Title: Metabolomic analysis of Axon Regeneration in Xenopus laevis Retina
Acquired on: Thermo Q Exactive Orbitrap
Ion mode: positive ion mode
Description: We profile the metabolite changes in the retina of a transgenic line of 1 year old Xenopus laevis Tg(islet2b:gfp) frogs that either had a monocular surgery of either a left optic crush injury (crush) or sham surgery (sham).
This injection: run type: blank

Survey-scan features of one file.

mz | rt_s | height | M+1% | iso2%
181.033 | 320 | 9.8e4 | - | -
164.007 | 320 | 6.6e4 | - | -
245.099 | 320 | 3.3e4 | - | -
267.967 | 320 | 2.7e4 | - | -
235.912 | 320 | 2.6e4 | - | -
242.925 | 320 | 1.9e4 | - | -
204.220 | 321 | 2.8e5 | - | -
261.130 | 321 | 1.8e5 | - | -
146.165 | 321 | 1.6e5 | - | -
294.938 | 321 | 1.3e5 | - | -
308.954 | 321 | 1.3e5 | - | -
264.136 | 321 | 1.2e5 | - | -
79.990 | 321 | 1.1e5 | - | -
245.135 | 321 | 1.1e5 | - | -
315.177 | 321 | 1.0e5 | - | -
310.142 | 321 | 9.1e4 | - | -
354.077 | 321 | 7.6e4 | - | -
356.075 | 321 | 7.5e4 | - | -
298.310 | 321 | 7.2e4 | - | -
229.104 | 321 | 6.9e4 | - | -
387.086 | 321 | 6.7e4 | - | -
376.941 | 321 | 6.7e4 | - | -
349.183 | 321 | 6.6e4 | - | -
362.926 | 321 | 6.4e4 | - | -
231.120 | 321 | 5.8e4 | - | -
266.142 | 321 | 4.9e4 | - | -
601.131 | 321 | 4.2e4 | - | -
390.957 | 321 | 3.6e4 | - | -
233.914 | 321 | 3.5e4 | - | -
444.929 | 321 | 3.3e4 | - | -
287.146 | 321 | 3.1e4 | - | -
144.985 | 321 | 3.0e4 | - | -
315.214 | 321 | 2.9e4 | - | -
385.291 | 321 | 2.7e4 | - | -
258.139 | 321 | 2.7e4 | - | -
252.939 | 321 | 2.6e4 | - | -
250.941 | 321 | 2.6e4 | - | -
430.913 | 321 | 2.6e4 | - | -
328.253 | 321 | 2.5e4 | - | -
289.140 | 321 | 2.4e4 | - | -
